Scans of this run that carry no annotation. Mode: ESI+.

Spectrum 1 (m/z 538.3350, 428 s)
|| Product m/z || RelativeIntensity ||
|| 104.107 || 20.4 ||
|| 184.072 || 37.6 ||
|| 185.075 || 13.7 ||
|| 285.151 || 15.6 ||
|| 325.173 || 11.4 ||
|| 381.212 || 11.8 ||
|| 437.266 || 100.0 ||
|| 438.270 || 51.8 ||
|| 479.300 || 11.5 ||
|| 497.323 || 11.2 ||

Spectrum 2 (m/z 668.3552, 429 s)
|| Product m/z || RelativeIntensity ||
|| 125.059 || 7.3 ||
|| 143.069 || 12.4 ||
|| 184.073 || 83.7 ||
|| 185.076 || 7.8 ||
|| 199.094 || 8.6 ||
|| 230.106 || 12.3 ||
|| 483.368 || 100.0 ||
|| 484.370 || 36.7 ||
|| 485.372 || 11.5 ||
|| 666.425 || 12.4 ||

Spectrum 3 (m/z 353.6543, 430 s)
|| Product m/z || RelativeIntensity ||
|| 125.002 || 46.5 ||
|| 151.008 || 48.4 ||
|| 152.991 || 82.2 ||
|| 155.156 || 47.8 ||
|| 189.002 || 59.9 ||
|| 199.023 || 70.1 ||
|| 217.035 || 100.0 ||
|| 255.050 || 47.1 ||
|| 256.167 || 49.7 ||
|| 285.208 || 48.4 ||

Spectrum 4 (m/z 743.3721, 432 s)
|| Product m/z || RelativeIntensity ||
|| 125.060 || 9.6 ||
|| 184.072 || 41.7 ||
|| 267.266 || 6.3 ||
|| 341.303 || 7.1 ||
|| 483.369 || 100.0 ||
|| 484.372 || 38.7 ||
|| 485.379 || 8.6 ||
|| 558.386 || 6.6 ||
|| 684.398 || 6.4 ||
|| 685.395 || 10.2 ||

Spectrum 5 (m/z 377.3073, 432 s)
|| Product m/z || RelativeIntensity ||
|| 121.100 || 9.8 ||
|| 123.114 || 13.0 ||
|| 142.078 || 19.9 ||
|| 157.101 || 100.0 ||
|| 159.116 || 16.0 ||
|| 163.151 || 10.9 ||
|| 164.983 || 9.8 ||
|| 211.147 || 9.6 ||
|| 239.177 || 10.0 ||
|| 252.111 || 11.9 ||

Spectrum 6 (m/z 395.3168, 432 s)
|| Product m/z || RelativeIntensity ||
|| 155.081 || 31.7 ||
|| 157.100 || 48.3 ||
|| 197.133 || 38.8 ||
|| 201.166 || 32.3 ||
|| 211.148 || 33.7 ||
|| 239.180 || 30.6 ||
|| 249.162 || 61.2 ||
|| 269.186 || 30.3 ||
|| 375.279 || 43.5 ||
|| 393.297 || 100.0 ||

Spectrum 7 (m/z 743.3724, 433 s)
|| Product m/z || RelativeIntensity ||
|| 184.074 || 20.4 ||
|| 207.146 || 5.6 ||
|| 217.107 || 11.1 ||
|| 225.112 || 5.5 ||
|| 341.308 || 12.6 ||
|| 476.132 || 5.4 ||
|| 483.368 || 100.0 ||
|| 484.374 || 25.9 ||
|| 683.364 || 5.7 ||
|| 740.462 || 12.7 ||

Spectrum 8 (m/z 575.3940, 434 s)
|| Product m/z || RelativeIntensity ||
|| 147.117 || 31.7 ||
|| 158.962 || 35.5 ||
|| 185.046 || 32.8 ||
|| 309.097 || 49.4 ||
|| 369.324 || 58.3 ||
|| 382.093 || 32.2 ||
|| 473.319 || 37.2 ||
|| 475.324 || 32.2 ||
|| 515.307 || 50.5 ||
|| 573.355 || 100.0 ||

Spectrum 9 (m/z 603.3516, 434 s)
|| Product m/z || RelativeIntensity ||
|| 104.107 || 80.8 ||
|| 127.077 || 84.9 ||
|| 135.004 || 95.9 ||
|| 158.960 || 86.3 ||
|| 311.252 || 79.4 ||
|| 338.897 || 95.9 ||
|| 500.398 || 84.9 ||
|| 503.342 || 100.0 ||
|| 510.354 || 84.9 ||
|| 600.330 || 84.9 ||

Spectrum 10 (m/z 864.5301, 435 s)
|| Product m/z || RelativeIntensity ||
|| 146.096 || 15.1 ||
|| 184.074 || 100.0 ||
|| 439.685 || 14.7 ||
|| 457.885 || 14.0 ||
|| 665.220 || 15.6 ||
|| 748.487 || 14.7 ||
|| 808.485 || 16.0 ||
|| 830.538 || 15.4 ||
|| 862.530 || 20.6 ||
|| 864.542 || 37.5 ||

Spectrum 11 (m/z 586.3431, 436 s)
|| Product m/z || RelativeIntensity ||
|| 184.074 || 100.0 ||
|| 201.090 || 17.3 ||
|| 247.165 || 17.8 ||
|| 302.243 || 21.7 ||
|| 305.282 || 16.7 ||
|| 317.236 || 21.7 ||
|| 321.165 || 17.8 ||
|| 395.680 || 20.1 ||
|| 482.374 || 16.1 ||
|| 491.303 || 16.1 ||

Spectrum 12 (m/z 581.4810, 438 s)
|| Product m/z || RelativeIntensity ||
|| 177.094 || 14.0 ||
|| 184.072 || 16.0 ||
|| 226.951 || 14.0 ||
|| 233.107 || 13.0 ||
|| 255.136 || 13.4 ||
|| 267.055 || 13.0 ||
|| 302.246 || 100.0 ||
|| 303.246 || 28.1 ||
|| 313.183 || 12.1 ||
|| 356.215 || 12.6 ||

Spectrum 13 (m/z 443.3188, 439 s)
|| Product m/z || RelativeIntensity ||
|| 155.089 || 34.9 ||
|| 157.031 || 32.8 ||
|| 157.099 || 31.3 ||
|| 169.099 || 33.8 ||
|| 173.136 || 56.6 ||
|| 184.072 || 100.0 ||
|| 235.129 || 32.3 ||
|| 240.197 || 31.8 ||
|| 241.191 || 50.0 ||
|| 441.394 || 33.8 ||

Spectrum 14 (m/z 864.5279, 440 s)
|| Product m/z || RelativeIntensity ||
|| 184.074 || 100.0 ||
|| 195.099 || 10.9 ||
|| 325.100 || 11.8 ||
|| 399.239 || 16.0 ||
|| 604.390 || 11.7 ||
|| 658.441 || 11.1 ||
|| 731.440 || 11.1 ||
|| 846.555 || 15.7 ||
|| 862.560 || 16.8 ||
|| 862.621 || 10.9 ||

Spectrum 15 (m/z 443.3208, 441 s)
|| Product m/z || RelativeIntensity ||
|| 107.049 || 44.4 ||
|| 130.092 || 45.6 ||
|| 159.118 || 59.4 ||
|| 165.087 || 41.9 ||
|| 179.032 || 46.3 ||
|| 184.075 || 100.0 ||
|| 227.174 || 61.9 ||
|| 279.057 || 42.5 ||
|| 378.256 || 43.1 ||
|| 383.118 || 43.1 ||

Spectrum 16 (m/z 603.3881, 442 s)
|| Product m/z || RelativeIntensity ||
|| 124.080 || 94.0 ||
|| 139.081 || 92.4 ||
|| 151.137 || 98.5 ||
|| 176.990 || 89.4 ||
|| 193.044 || 87.9 ||
|| 255.994 || 89.4 ||
|| 262.108 || 92.4 ||
|| 311.056 || 100.0 ||
|| 397.388 || 89.4 ||
|| 545.353 || 87.9 ||

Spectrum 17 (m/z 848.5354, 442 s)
|| Product m/z || RelativeIntensity ||
|| 104.105 || 13.0 ||
|| 184.072 || 100.0 ||
|| 184.105 || 13.4 ||
|| 185.076 || 20.3 ||
|| 200.943 || 13.6 ||
|| 288.924 || 20.7 ||
|| 730.462 || 15.6 ||
|| 795.536 || 16.8 ||
|| 830.562 || 13.8 ||
|| 846.555 || 18.9 ||

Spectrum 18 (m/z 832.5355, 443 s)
|| Product m/z || RelativeIntensity ||
|| 111.045 || 10.2 ||
|| 156.115 || 10.5 ||
|| 184.073 || 100.0 ||
|| 185.076 || 16.5 ||
|| 200.963 || 10.2 ||
|| 433.025 || 9.9 ||
|| 472.352 || 10.2 ||
|| 581.690 || 10.0 ||
|| 828.546 || 11.6 ||
|| 830.542 || 17.2 ||

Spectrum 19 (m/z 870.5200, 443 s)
|| Product m/z || RelativeIntensity ||
|| 184.074 || 100.0 ||
|| 226.960 || 16.2 ||
|| 425.332 || 15.7 ||
|| 429.281 || 17.0 ||
|| 452.166 || 16.7 ||
|| 471.276 || 16.2 ||
|| 851.707 || 18.2 ||
|| 866.585 || 17.5 ||
|| 867.600 || 17.5 ||
|| 870.527 || 31.9 ||

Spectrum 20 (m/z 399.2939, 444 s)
|| Product m/z || RelativeIntensity ||
|| 137.126 || 79.4 ||
|| 150.128 || 88.3 ||
|| 184.072 || 86.8 ||
|| 228.974 || 100.0 ||
|| 233.143 || 100.0 ||
|| 237.079 || 88.3 ||
|| 315.204 || 88.3 ||
|| 343.234 || 97.1 ||
|| 343.322 || 89.7 ||
|| 382.317 || 94.2 ||

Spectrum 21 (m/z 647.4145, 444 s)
|| Product m/z || RelativeIntensity ||
|| 146.977 || 20.4 ||
|| 147.045 || 20.7 ||
|| 184.072 || 100.0 ||
|| 461.354 || 22.2 ||
|| 465.388 || 19.5 ||
|| 517.772 || 18.9 ||
|| 522.797 || 20.1 ||
|| 540.158 || 18.9 ||
|| 583.342 || 19.5 ||
|| 585.330 || 21.0 ||

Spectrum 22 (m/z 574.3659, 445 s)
|| Product m/z || RelativeIntensity ||
|| 103.952 || 12.5 ||
|| 104.107 || 61.8 ||
|| 184.074 || 13.4 ||
|| 288.913 || 12.0 ||
|| 369.343 || 19.4 ||
|| 477.296 || 11.8 ||
|| 515.305 || 100.0 ||
|| 516.312 || 48.6 ||
|| 517.312 || 23.2 ||
|| 572.412 || 12.5 ||

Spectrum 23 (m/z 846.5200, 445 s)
|| Product m/z || RelativeIntensity ||
|| 184.072 || 100.0 ||
|| 185.075 || 20.5 ||
|| 296.115 || 11.5 ||
|| 399.199 || 17.2 ||
|| 406.272 || 11.7 ||
|| 522.242 || 12.1 ||
|| 559.377 || 11.7 ||
|| 592.388 || 24.3 ||
|| 828.544 || 13.4 ||
|| 844.381 || 13.4 ||

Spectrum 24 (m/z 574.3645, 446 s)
|| Product m/z || RelativeIntensity ||
|| 104.108 || 40.0 ||
|| 146.981 || 13.8 ||
|| 184.070 || 6.1 ||
|| 235.984 || 5.6 ||
|| 369.336 || 8.9 ||
|| 437.751 || 5.3 ||
|| 515.310 || 100.0 ||
|| 515.369 || 7.8 ||
|| 516.316 || 24.4 ||
|| 517.315 || 7.3 ||

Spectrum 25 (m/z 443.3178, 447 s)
|| Product m/z || RelativeIntensity ||
|| 119.088 || 48.9 ||
|| 159.115 || 38.8 ||
|| 163.144 || 49.3 ||
|| 175.107 || 46.7 ||
|| 183.111 || 27.3 ||
|| 184.073 || 100.0 ||
|| 212.125 || 30.4 ||
|| 214.130 || 28.2 ||
|| 251.066 || 31.3 ||
|| 251.186 || 32.2 ||

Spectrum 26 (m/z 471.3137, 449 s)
|| Product m/z || RelativeIntensity ||
|| 107.968 || 50.0 ||
|| 186.080 || 52.4 ||
|| 191.109 || 79.0 ||
|| 263.183 || 54.8 ||
|| 343.187 || 49.2 ||
|| 351.155 || 48.4 ||
|| 381.332 || 51.6 ||
|| 399.132 || 56.4 ||
|| 460.111 || 50.0 ||
|| 469.324 || 100.0 ||

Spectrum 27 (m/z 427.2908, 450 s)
|| Product m/z || RelativeIntensity ||
|| 105.072 || 54.9 ||
|| 133.103 || 100.0 ||
|| 171.094 || 58.4 ||
|| 175.110 || 83.1 ||
|| 176.078 || 58.4 ||
|| 221.194 || 63.7 ||
|| 225.160 || 56.6 ||
|| 296.147 || 57.5 ||
|| 425.281 || 55.7 ||
|| 425.313 || 55.7 ||

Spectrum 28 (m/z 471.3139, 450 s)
|| Product m/z || RelativeIntensity ||
|| 119.047 || 51.7 ||
|| 124.999 || 61.0 ||
|| 185.009 || 54.2 ||
|| 185.077 || 50.0 ||
|| 213.121 || 50.8 ||
|| 327.693 || 52.5 ||
|| 409.154 || 55.9 ||
|| 451.315 || 72.0 ||
|| 464.355 || 53.4 ||
|| 469.331 || 100.0 ||

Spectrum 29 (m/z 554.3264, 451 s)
|| Product m/z || RelativeIntensity ||
|| 98.985 || 23.7 ||
|| 104.107 || 31.2 ||
|| 173.022 || 13.1 ||
|| 184.072 || 63.8 ||
|| 200.953 || 15.5 ||
|| 226.949 || 15.9 ||
|| 360.306 || 13.5 ||
|| 369.335 || 100.0 ||
|| 370.333 || 33.7 ||
|| 382.336 || 20.5 ||

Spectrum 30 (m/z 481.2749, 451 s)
|| Product m/z || RelativeIntensity ||
|| 104.107 || 14.6 ||
|| 184.030 || 14.4 ||
|| 184.075 || 28.5 ||
|| 250.124 || 16.8 ||
|| 263.202 || 15.1 ||
|| 320.167 || 14.1 ||
|| 355.223 || 100.0 ||
|| 356.229 || 46.1 ||
|| 357.226 || 14.6 ||
|| 383.258 || 16.1 ||

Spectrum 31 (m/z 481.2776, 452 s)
|| Product m/z || RelativeIntensity ||
|| 95.086 || 19.7 ||
|| 126.974 || 19.3 ||
|| 161.145 || 19.0 ||
|| 187.031 || 19.0 ||
|| 197.052 || 19.0 ||
|| 260.053 || 22.0 ||
|| 291.126 || 20.3 ||
|| 291.211 || 20.3 ||
|| 355.224 || 100.0 ||
|| 475.796 || 21.0 ||

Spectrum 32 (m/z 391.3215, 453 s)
|| Product m/z || RelativeIntensity ||
|| 109.099 || 25.8 ||
|| 123.119 || 19.6 ||
|| 135.113 || 29.5 ||
|| 142.078 || 14.4 ||
|| 149.132 || 12.5 ||
|| 157.101 || 100.0 ||
|| 159.115 || 38.2 ||
|| 184.115 || 12.7 ||
|| 246.986 || 14.0 ||
|| 305.124 || 12.7 ||

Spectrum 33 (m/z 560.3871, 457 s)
|| Product m/z || RelativeIntensity ||
|| 104.108 || 21.6 ||
|| 187.077 || 10.5 ||
|| 229.029 || 10.5 ||
|| 233.225 || 10.2 ||
|| 288.918 || 10.8 ||
|| 303.230 || 14.9 ||
|| 495.240 || 9.6 ||
|| 501.333 || 100.0 ||
|| 502.335 || 31.8 ||
|| 503.351 || 11.8 ||

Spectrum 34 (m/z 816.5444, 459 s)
|| Product m/z || RelativeIntensity ||
|| 120.974 || 9.9 ||
|| 184.072 || 100.0 ||
|| 185.080 || 11.7 ||
|| 318.020 || 10.4 ||
|| 341.264 || 9.7 ||
|| 483.258 || 10.4 ||
|| 703.444 || 10.2 ||
|| 799.570 || 9.9 ||
|| 800.552 || 10.0 ||
|| 814.564 || 16.7 ||

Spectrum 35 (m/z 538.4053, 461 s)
|| Product m/z || RelativeIntensity ||
|| 102.060 || 17.8 ||
|| 104.108 || 100.0 ||
|| 156.110 || 16.4 ||
|| 158.965 || 16.4 ||
|| 161.130 || 17.8 ||
|| 166.086 || 18.1 ||
|| 184.073 || 56.4 ||
|| 267.995 || 17.5 ||
|| 269.980 || 18.1 ||
|| 439.330 || 19.7 ||

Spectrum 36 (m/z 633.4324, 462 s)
|| Product m/z || RelativeIntensity ||
|| 135.083 || 67.7 ||
|| 156.143 || 85.0 ||
|| 184.073 || 100.0 ||
|| 221.115 || 67.7 ||
|| 226.948 || 81.7 ||
|| 249.161 || 64.6 ||
|| 310.201 || 69.9 ||
|| 330.918 || 63.5 ||
|| 357.212 || 65.6 ||
|| 542.414 || 67.7 ||

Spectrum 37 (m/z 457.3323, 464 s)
|| Product m/z || RelativeIntensity ||
|| 133.067 || 62.0 ||
|| 137.133 || 66.0 ||
|| 155.075 || 74.0 ||
|| 163.016 || 61.0 ||
|| 166.056 || 64.0 ||
|| 184.077 || 100.0 ||
|| 215.139 || 69.0 ||
|| 222.113 || 60.0 ||
|| 387.259 || 74.0 ||
|| 441.320 || 61.0 ||

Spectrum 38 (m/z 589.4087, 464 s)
|| Product m/z || RelativeIntensity ||
|| 135.044 || 47.1 ||
|| 184.072 || 61.0 ||
|| 263.968 || 51.5 ||
|| 304.257 || 80.9 ||
|| 305.262 || 100.0 ||
|| 306.278 || 44.9 ||
|| 389.302 || 46.3 ||
|| 434.743 || 47.8 ||
|| 445.275 || 46.3 ||
|| 587.290 || 55.9 ||

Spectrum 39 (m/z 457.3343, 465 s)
|| Product m/z || RelativeIntensity ||
|| 115.074 || 88.0 ||
|| 193.056 || 78.3 ||
|| 201.116 || 81.5 ||
|| 222.137 || 69.6 ||
|| 313.211 || 71.7 ||
|| 318.919 || 71.7 ||
|| 331.204 || 71.7 ||
|| 373.161 || 100.0 ||
|| 396.410 || 66.3 ||
|| 441.323 || 66.3 ||

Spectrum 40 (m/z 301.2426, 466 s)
|| Product m/z || RelativeIntensity ||
|| 127.994 || 16.9 ||
|| 135.108 || 17.7 ||
|| 139.078 || 17.4 ||
|| 170.122 || 36.9 ||
|| 171.125 || 17.4 ||
|| 179.127 || 100.0 ||
|| 181.844 || 20.3 ||
|| 188.132 || 25.3 ||
|| 225.076 || 19.0 ||
|| 242.236 || 16.6 ||

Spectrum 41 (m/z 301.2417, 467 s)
|| Product m/z || RelativeIntensity ||
|| 104.111 || 36.2 ||
|| 155.094 || 39.2 ||
|| 170.119 || 48.2 ||
|| 179.126 || 92.1 ||
|| 187.069 || 41.6 ||
|| 188.134 || 100.0 ||
|| 202.068 || 35.5 ||
|| 231.057 || 36.7 ||
|| 261.175 || 35.5 ||
|| 282.294 || 42.2 ||

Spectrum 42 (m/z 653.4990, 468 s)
|| Product m/z || RelativeIntensity ||
|| 184.075 || 47.0 ||
|| 196.101 || 18.8 ||
|| 201.138 || 15.3 ||
|| 304.261 || 100.0 ||
|| 315.187 || 19.6 ||
|| 373.211 || 25.4 ||
|| 374.219 || 20.6 ||
|| 465.358 || 15.8 ||
|| 532.489 || 16.1 ||
|| 569.329 || 15.3 ||

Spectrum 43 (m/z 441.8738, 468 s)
|| Product m/z || RelativeIntensity ||
|| 158.964 || 26.4 ||
|| 184.072 || 27.0 ||
|| 301.248 || 100.0 ||
|| 301.749 || 58.4 ||
|| 304.258 || 78.0 ||
|| 305.267 || 29.4 ||
|| 310.268 || 28.2 ||
|| 311.154 || 21.1 ||
|| 421.303 || 29.7 ||
|| 423.278 || 29.1 ||

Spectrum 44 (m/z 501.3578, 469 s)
|| Product m/z || RelativeIntensity ||
|| 127.039 || 82.2 ||
|| 138.069 || 83.6 ||
|| 161.092 || 87.7 ||
|| 226.953 || 82.2 ||
|| 237.261 || 100.0 ||
|| 251.155 || 74.0 ||
|| 283.135 || 86.3 ||
|| 313.219 || 75.4 ||
|| 373.307 || 84.9 ||
|| 454.366 || 75.4 ||

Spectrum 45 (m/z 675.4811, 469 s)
|| Product m/z || RelativeIntensity ||
|| 184.071 || 100.0 ||
|| 186.077 || 33.2 ||
|| 200.951 || 62.8 ||
|| 226.954 || 36.2 ||
|| 420.339 || 31.2 ||
|| 498.468 || 44.4 ||
|| 532.462 || 42.4 ||
|| 577.369 || 29.6 ||
|| 615.364 || 33.2 ||
|| 675.472 || 32.2 ||

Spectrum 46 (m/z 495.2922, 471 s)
|| Product m/z || RelativeIntensity ||
|| 184.074 || 37.2 ||
|| 185.133 || 34.1 ||
|| 195.967 || 33.0 ||
|| 197.066 || 30.9 ||
|| 220.936 || 32.5 ||
|| 347.179 || 34.6 ||
|| 369.239 || 100.0 ||
|| 417.260 || 37.2 ||
|| 434.230 || 32.5 ||
|| 455.317 || 43.1 ||

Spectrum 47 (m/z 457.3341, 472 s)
|| Product m/z || RelativeIntensity ||
|| 121.110 || 67.5 ||
|| 161.095 || 79.6 ||
|| 179.032 || 69.9 ||
|| 184.073 || 100.0 ||
|| 185.131 || 84.3 ||
|| 226.128 || 73.5 ||
|| 239.144 || 73.5 ||
|| 248.161 || 67.5 ||
|| 273.256 || 68.7 ||
|| 424.294 || 78.3 ||

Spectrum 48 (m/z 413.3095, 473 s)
|| Product m/z || RelativeIntensity ||
|| 95.088 || 100.0 ||
|| 126.130 || 98.5 ||
|| 131.084 || 82.3 ||
|| 132.097 || 82.3 ||
|| 173.093 || 82.3 ||
|| 185.136 || 100.0 ||
|| 232.181 || 98.5 ||
|| 271.243 || 88.3 ||
|| 275.148 || 83.8 ||
|| 324.666 || 92.7 ||

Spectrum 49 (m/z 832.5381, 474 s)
|| Product m/z || RelativeIntensity ||
|| 95.084 || 10.3 ||
|| 104.115 || 10.5 ||
|| 184.073 || 100.0 ||
|| 536.368 || 10.8 ||
|| 632.432 || 19.4 ||
|| 638.353 || 10.8 ||
|| 691.482 || 10.5 ||
|| 776.473 || 12.8 ||
|| 830.542 || 13.0 ||
|| 830.555 || 20.1 ||

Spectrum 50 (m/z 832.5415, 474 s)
|| Product m/z || RelativeIntensity ||
|| 107.971 || 9.3 ||
|| 184.072 || 100.0 ||
|| 203.070 || 8.5 ||
|| 308.953 || 8.5 ||
|| 676.466 || 9.3 ||
|| 798.552 || 8.9 ||
|| 814.552 || 9.6 ||
|| 816.563 || 11.2 ||
|| 830.484 || 9.2 ||
|| 830.574 || 10.7 ||

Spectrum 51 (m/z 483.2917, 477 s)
|| Product m/z || RelativeIntensity ||
|| 121.101 || 16.9 ||
|| 184.068 || 27.9 ||
|| 202.087 || 21.2 ||
|| 203.144 || 17.2 ||
|| 237.079 || 15.5 ||
|| 324.139 || 18.2 ||
|| 357.239 || 100.0 ||
|| 358.240 || 38.9 ||
|| 439.318 || 18.2 ||
|| 441.339 || 21.7 ||

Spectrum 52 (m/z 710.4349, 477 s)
|| Product m/z || RelativeIntensity ||
|| 184.074 || 25.5 ||
|| 241.179 || 12.9 ||
|| 457.782 || 5.6 ||
|| 479.799 || 6.0 ||
|| 525.449 || 100.0 ||
|| 526.453 || 25.0 ||
|| 527.449 || 7.9 ||
|| 593.388 || 6.2 ||
|| 707.530 || 6.6 ||
|| 708.508 || 6.9 ||

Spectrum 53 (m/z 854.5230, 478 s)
|| Product m/z || RelativeIntensity ||
|| 184.073 || 100.0 ||
|| 430.911 || 9.7 ||
|| 515.904 || 12.7 ||
|| 536.445 || 9.6 ||
|| 549.341 || 9.8 ||
|| 634.507 || 10.3 ||
|| 796.492 || 11.9 ||
|| 838.574 || 12.2 ||
|| 852.566 || 9.4 ||
|| 854.533 || 12.4 ||

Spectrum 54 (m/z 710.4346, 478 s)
|| Product m/z || RelativeIntensity ||
|| 149.135 || 11.9 ||
|| 167.145 || 11.6 ||
|| 184.073 || 25.7 ||
|| 226.956 || 11.8 ||
|| 242.181 || 13.6 ||
|| 259.189 || 13.4 ||
|| 267.274 || 14.2 ||
|| 525.450 || 100.0 ||
|| 526.453 || 50.9 ||
|| 527.457 || 14.0 ||

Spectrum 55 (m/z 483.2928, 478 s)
|| Product m/z || RelativeIntensity ||
|| 105.108 || 17.6 ||
|| 179.062 || 19.5 ||
|| 277.027 || 20.2 ||
|| 303.112 || 18.6 ||
|| 324.240 || 17.9 ||
|| 357.240 || 100.0 ||
|| 358.240 || 46.1 ||
|| 441.335 || 22.1 ||
|| 469.279 || 17.9 ||
|| 481.331 || 17.6 ||

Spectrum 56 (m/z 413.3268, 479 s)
|| Product m/z || RelativeIntensity ||
|| 107.084 || 24.1 ||
|| 133.099 || 34.5 ||
|| 135.119 || 35.5 ||
|| 147.118 || 54.1 ||
|| 159.116 || 26.1 ||
|| 161.133 || 26.4 ||
|| 173.096 || 100.0 ||
|| 191.104 || 39.1 ||
|| 225.169 || 24.9 ||
|| 255.211 || 37.6 ||

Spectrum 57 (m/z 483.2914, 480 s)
|| Product m/z || RelativeIntensity ||
|| 140.956 || 34.9 ||
|| 144.958 || 36.5 ||
|| 184.074 || 63.0 ||
|| 190.999 || 35.4 ||
|| 227.208 || 33.9 ||
|| 262.928 || 51.6 ||
|| 357.242 || 97.4 ||
|| 358.238 || 100.0 ||
|| 394.166 || 35.9 ||
|| 481.790 || 35.9 ||

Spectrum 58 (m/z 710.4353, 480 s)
|| Product m/z || RelativeIntensity ||
|| 104.103 || 19.5 ||
|| 106.047 || 18.9 ||
|| 109.102 || 19.2 ||
|| 184.074 || 70.8 ||
|| 241.179 || 29.3 ||
|| 319.193 || 21.0 ||
|| 525.452 || 100.0 ||
|| 526.455 || 45.1 ||
|| 527.462 || 24.1 ||
|| 586.419 || 21.3 ||

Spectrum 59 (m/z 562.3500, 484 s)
|| Product m/z || RelativeIntensity ||
|| 124.077 || 63.1 ||
|| 128.071 || 73.8 ||
|| 226.954 || 78.5 ||
|| 241.064 || 64.3 ||
|| 249.143 || 63.1 ||
|| 288.913 || 67.9 ||
|| 312.919 || 100.0 ||
|| 326.218 || 95.2 ||
|| 466.789 || 75.0 ||
|| 559.369 || 76.2 ||

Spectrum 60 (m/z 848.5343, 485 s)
|| Product m/z || RelativeIntensity ||
|| 184.073 || 100.0 ||
|| 185.103 || 18.3 ||
|| 226.948 || 23.6 ||
|| 348.181 || 19.2 ||
|| 430.907 || 31.6 ||
|| 632.431 || 23.0 ||
|| 667.479 || 18.6 ||
|| 776.472 || 18.3 ||
|| 802.557 || 19.5 ||
|| 846.559 || 25.4 ||

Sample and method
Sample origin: Acropora yongei
MS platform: maXis
Preparation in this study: Coral tissue extracted in 70% methanol, amitriptyline standard added, methanol blanks on 96-well plates; UPLC C18 with maXis Q-TOF, positive ESI, data-dependent MS/MS.
Extract: 70% methanol
Material: coral tissue extract
Method: C18 UPLC, positive ESI, maXis Q-TOF
Project: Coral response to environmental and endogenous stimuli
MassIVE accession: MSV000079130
